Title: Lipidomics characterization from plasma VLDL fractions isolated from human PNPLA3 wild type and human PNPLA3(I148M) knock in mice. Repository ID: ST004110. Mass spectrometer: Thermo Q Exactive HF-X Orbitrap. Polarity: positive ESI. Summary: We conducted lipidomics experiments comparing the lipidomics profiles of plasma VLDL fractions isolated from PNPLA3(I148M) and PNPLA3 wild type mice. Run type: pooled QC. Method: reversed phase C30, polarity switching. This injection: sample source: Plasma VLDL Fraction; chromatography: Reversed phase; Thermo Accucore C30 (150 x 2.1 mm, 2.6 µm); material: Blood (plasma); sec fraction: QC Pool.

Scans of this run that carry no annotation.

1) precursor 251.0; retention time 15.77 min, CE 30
54.5 43
57.7 39
61.0 43
63.4 45
63.4 43
63.4 49
65.5 43
68.6 38
68.7 39
68.8 42
70.5 38
97.9 43
113.9 38
128.6 40
147.8 46
183.1 45
224.3 100
237.2 43

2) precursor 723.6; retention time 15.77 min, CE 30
60.6 51
62.9 51
63.8 42
65.5 45
68.2 45
68.4 42
68.5 44
71.2 44
74.2 44
80.9 45
174.1 45
301.5 100
301.5 78
366.1 57
493.9 48
501.2 45
599.2 49
637.1 47

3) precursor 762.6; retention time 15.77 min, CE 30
58.2 21
62.9 25
63.0 23
63.0 25
65.4 21
65.5 21
68.2 27
77.3 21
88.4 21
91.9 24
115.1 24
122.4 23
133.2 22
222.6 100
301.5 29
318.4 24
322.6 22
446.3 23

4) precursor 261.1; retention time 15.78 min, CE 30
58.2 78
60.4 97
63.6 76
65.4 83
65.4 81
68.0 87
77.3 100
77.3 87
78.2 86
84.4 76
106.7 87
110.9 88
115.1 78
124.6 95
162.8 84
173.2 79
235.1 79
251.9 80

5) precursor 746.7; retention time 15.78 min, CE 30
63.4 47
66.0 41
66.0 38
68.6 33
68.7 36
71.6 53
87.8 37
101.7 38
128.6 32
138.8 33
156.6 35
166.6 33
178.8 38
184.6 35
264.5 38
290.2 36
301.5 100
343.3 40

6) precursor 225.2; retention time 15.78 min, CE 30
52.6 12
54.1 13
63.0 17
68.3 12
68.3 14
74.2 12
74.2 15
108.8 13
143.3 14
169.2 14
221.1 100

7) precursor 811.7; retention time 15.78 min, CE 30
58.4 45
60.4 56
62.8 74
62.8 60
63.3 44
68.1 52
73.9 55
102.2 47
119.5 54
124.8 54
157.8 56
225.3 68
225.3 100
301.5 67
513.3 52

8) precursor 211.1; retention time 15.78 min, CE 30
55.8 96
62.8 100
65.4 85
65.6 79
68.1 89
77.2 95
77.3 81
96.9 80
115.5 93
139.2 89
169.9 84

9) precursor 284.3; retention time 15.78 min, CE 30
50.0 35
53.2 30
53.7 37
54.6 31
54.9 35
59.1 36
66.0 45
68.6 35
81.7 38
91.1 40
173.6 30
175.2 31
203.8 34
223.6 100
223.6 67
230.4 36
268.5 37

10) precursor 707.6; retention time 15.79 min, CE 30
68.1 78
68.1 65
68.2 83
71.0 69
74.0 66
90.2 75
113.4 64
146.7 62
151.1 66
191.1 63
225.4 100
276.2 67
291.4 59
295.2 79
352.3 63
408.6 64
448.2 68
502.3 66

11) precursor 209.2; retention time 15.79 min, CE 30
51.7 76
57.3 86
65.5 93
68.2 100
70.2 93
71.0 99
84.3 99
91.9 89
103.5 93
117.0 89
119.3 83
119.7 91
200.5 91

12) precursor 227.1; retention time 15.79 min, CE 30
50.5 74
60.8 83
65.4 77
65.4 96
66.6 73
71.1 86
80.7 81
84.3 77
84.5 71
95.9 85
102.0 79
108.6 81
147.8 87
160.6 81
187.7 100
198.0 77
208.6 98
226.8 87
